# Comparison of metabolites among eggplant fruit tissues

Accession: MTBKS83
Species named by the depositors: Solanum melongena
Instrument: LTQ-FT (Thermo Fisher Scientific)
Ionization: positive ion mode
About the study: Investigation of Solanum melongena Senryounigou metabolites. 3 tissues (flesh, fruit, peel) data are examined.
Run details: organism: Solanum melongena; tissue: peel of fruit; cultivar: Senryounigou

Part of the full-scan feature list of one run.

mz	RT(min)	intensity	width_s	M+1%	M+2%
699.595	46.56	1.2e3	37	-	-
1494.897	46.56	1.2e3	46	-	-
1134.792	46.56	7.8e2	40	-	-
1132.878	46.56	6.3e2	32	-	-
1132.705	46.61	2.3e3	29	-	-
1120.826	46.61	8.1e2	20	-	-
716.523	46.61	7.8e2	43	-	-
764.554	46.61	7.4e2	26	-	-
1124.596	46.67	1.2e3	57	62	-
1119.633	46.67	8.2e2	43	-	-
1140.522	46.67	7.6e2	20	-	-
765.534	46.71	2.4e3	40	-	-
1118.857	46.71	1.0e3	76	70	-
1132.611	46.71	9.9e2	40	-	-
379.046	46.71	5.9e2	51	-	-
506.254	46.76	2.6e3	11	-	-
378.016	46.76	1.8e3	14	-	-
307.227	46.76	1.3e3	14	-	-
932.670	46.76	5.0e2	18	-	-
864.259	46.81	2.4e3	11	-	-
1121.732	46.81	6.8e2	17	-	-
1118.899	46.81	5.3e2	17	-	-
871.553	46.90	7.9e2	20	-	-
189.015	46.90	7.2e2	26	-	-
811.375	46.90	5.6e2	28	-	-
810.943	46.95	1.1e3	20	-	-
685.448	46.95	1.1e3	77	-	-
235.169	46.95	7.6e2	57	-	-
551.330	46.95	6.5e2	25	-	-
610.245	46.95	6.0e2	17	-	-
1124.820	46.99	1.0e3	99	-	-
756.554	46.99	6.6e2	20	-	-
1118.776	47.04	2.1e3	63	-	-
541.282	47.04	1.7e3	45	-	-
561.842	47.04	6.9e2	17	-	-
117.589	47.09	7.2e2	34	-	-
810.395	47.13	1.0e3	37	73	-
1123.432	47.13	6.1e2	28	234	-
609.267	47.18	1.1e3	50	-	-
570.324	47.18	8.8e2	28	-	-
235.157	47.18	6.8e2	20	-	-
573.488	47.18	6.7e2	20	-	-
1132.871	47.18	6.4e2	14	-	-
609.229	47.23	8.1e2	93	-	-
1125.743	47.23	7.5e2	25	-	-
378.006	47.28	4.9e2	14	-	-
1119.862	47.28	4.4e2	20	-	-
378.016	47.32	1.9e3	47	-	-
551.356	47.32	1.2e3	20	-	-
1123.472	47.32	8.5e2	88	-	-
1124.709	47.42	3.4e3	89	-	-
378.045	47.42	1.0e3	35	-	-
509.298	47.42	7.7e2	30	-	-
235.187	47.46	8.1e2	50	-	-
810.326	47.46	6.2e2	34	100	-
377.045	47.51	6.5e2	32	-	-
378.007	47.51	6.2e2	46	-	-
509.270	47.51	6.1e2	35	-	-
377.022	47.51	3.6e2	28	-	-
304.641	47.55	1.0e3	16	-	-
728.523	47.55	9.4e2	48	-	-
195.639	47.55	8.4e2	16	-	-
999.559	47.60	1.3e3	54	-	-
685.462	47.60	7.2e2	37	-	-
188.018	47.60	7.0e2	32	-	-
561.842	47.60	6.4e2	21	-	-
391.255	47.60	5.5e2	23	-	-
195.640	47.64	1.2e3	34	-	-
728.569	47.64	9.9e2	16	-	-
379.045	47.64	9.0e2	18	-	-
810.962	47.64	8.3e2	25	-	-
379.033	47.64	5.6e2	44	-	-
391.291	47.69	3.6e3	37	-	-
391.296	47.69	2.6e3	43	-	-
376.019	47.69	1.9e3	43	-	-
391.301	47.69	1.4e3	29	-	-
526.314	47.69	1.1e3	38	-	-
391.307	47.69	6.6e2	43	-	-
195.642	47.73	1.1e3	10	-	-
392.272	47.73	1.0e3	18	-	-
1141.578	47.73	7.8e2	40	-	-
1119.600	47.73	5.5e2	16	-	-
391.274	47.77	3.8e3	37	33	-
698.556	47.77	2.2e3	48	54	-
704.523	47.77	1.2e3	99	-	-
573.486	47.77	8.2e2	21	-	-
195.635	47.77	4.2e2	10	-	-
435.251	47.81	2.3e3	37	-	-
391.269	47.81	1.9e3	32	-	-
195.641	47.81	1.4e3	21	-	-
611.285	47.81	7.7e2	37	-	-
391.260	47.81	6.9e2	40	-	-
377.032	47.81	4.6e2	21	-	-
236.184	47.86	2.8e3	40	-	-
997.769	47.86	1.0e3	13	-	-
379.029	47.86	8.7e2	133	-	-
1119.646	47.86	8.3e2	18	-	-
609.266	47.90	1.4e3	285	-	-
561.820	47.90	9.9e2	26	-	-
392.267	47.90	8.7e2	34	-	-
1119.692	47.94	2.1e3	24	-	-
756.555	47.94	9.1e2	88	-	-
872.630	47.99	1.0e3	40	-	-
872.554	47.99	9.0e2	38	-	-
380.047	47.99	6.0e2	27	-	-
569.817	47.99	6.0e2	51	-	-
236.185	48.04	2.4e3	19	-	-
1124.761	48.04	1.3e3	21	-	-
510.293	48.04	6.8e2	22	-	-
379.038	48.08	3.3e3	254	32	-
986.607	48.08	9.8e2	11	-	-
117.589	48.08	9.1e2	43	-	-
376.010	48.08	9.1e2	24	-	-
378.040	48.13	2.9e3	33	25	50
1133.709	48.13	1.5e3	13	-	-
188.017	48.13	1.1e3	76	-	-
872.606	48.13	9.5e2	14	-	-
1140.486	48.13	5.9e2	27	-	-
1123.734	48.17	3.7e3	53	-	-
1139.698	48.17	3.3e3	119	81	41
1123.590	48.17	2.4e3	38	85	-
625.458	48.17	2.1e3	53	-	-
1102.611	48.17	1.7e3	54	-	-
569.827	48.17	1.0e3	102	-	-
1132.613	48.17	1.0e3	63	-	-
872.529	48.17	8.5e2	45	-	-
559.353	48.17	8.4e2	22	-	-
1123.467	48.17	8.3e2	16	-	-
377.044	48.17	8.1e2	16	-	-
378.058	48.17	6.0e2	30	-	-
1140.617	48.22	2.8e3	122	32	-
376.019	48.22	2.5e3	28	-	-
1123.781	48.22	2.3e3	39	67	-
1140.745	48.22	2.1e3	57	56	-
1123.819	48.22	1.7e3	56	94	-
701.494	48.22	1.5e3	25	-	-
569.806	48.22	1.4e3	41	-	-
378.049	48.22	1.3e3	30	-	-
378.045	48.22	1.2e3	45	-	-
716.524	48.22	1.2e3	28	-	-
1125.743	48.22	1.1e3	30	-	-
562.321	48.22	1.1e3	49	-	-
392.292	48.22	1.1e3	19	-	-
1133.655	48.22	1.0e3	22	-	-
610.258	48.22	9.9e2	28	-	-
609.242	48.22	9.8e2	142	-	-
378.016	48.26	2.3e3	38	-	-
871.602	48.26	1.6e3	22	-	-
997.769	48.26	1.4e3	31	-	-
1133.833	48.26	1.1e3	33	-	-
1139.475	48.26	8.5e2	35	-	-
391.269	48.26	8.3e2	36	-	-
380.013	48.26	7.0e2	81	-	-
376.048	48.31	1.6e3	88	-	-
380.022	48.31	1.4e3	82	-	-
740.522	48.31	9.9e2	28	-	-
1125.512	48.31	8.0e2	59	-	-
1140.524	48.31	7.0e2	25	-	-
235.177	48.35	2.9e3	67	18	-
871.472	48.35	6.6e2	47	-	-
376.053	48.45	6.2e2	23	-	-
726.506	48.50	1.5e3	31	-	-
1126.687	48.50	1.5e3	60	-	-
1135.753	48.54	8.3e2	20	-	-
1101.822	48.54	6.2e2	17	-	-
610.270	48.54	5.6e2	17	-	-
1123.763	48.59	1.9e3	88	-	-
1125.557	48.59	7.2e2	54	-	-
609.319	48.59	5.3e2	14	-	-
376.019	48.64	1.8e3	17	-	-
1103.752	48.64	8.6e2	31	-	-
377.045	48.69	1.0e3	65	-	-
380.047	48.69	6.1e2	37	-	-
378.016	48.73	1.9e3	37	-	-
1494.862	48.73	1.3e3	77	-	-
1118.862	48.73	1.1e3	25	-	-
810.460	48.73	1.0e3	313	-	-
117.589	48.73	7.6e2	37	-	-
1123.470	48.73	7.0e2	115	-	-
1143.661	48.73	6.8e2	37	-	-
380.028	48.73	5.5e2	20	-	-
378.040	48.78	2.6e3	31	-	-
304.641	48.78	1.1e3	166	-	-
1102.834	48.78	8.3e2	34	-	-
608.283	48.78	6.9e2	37	-	-
236.180	48.78	5.8e2	40	-	-
235.168	48.78	5.6e2	57	-	-
1123.589	48.83	1.9e3	100	-	-
744.490	48.83	1.2e3	51	-	-
570.307	48.83	9.4e2	37	-	-
1081.611	48.83	9.1e2	70	-	-
1102.610	48.83	9.0e2	23	-	-
189.015	48.83	8.1e2	25	-	-
738.479	48.88	2.2e3	17	-	-
376.019	48.88	1.6e3	23	-	-
721.453	48.88	1.5e3	20	-	-
1118.638	48.88	1.4e3	43	71	-
703.441	48.88	1.4e3	14	-	-
117.589	48.88	6.1e2	77	-	-
1118.777	48.92	2.2e3	99	-	-
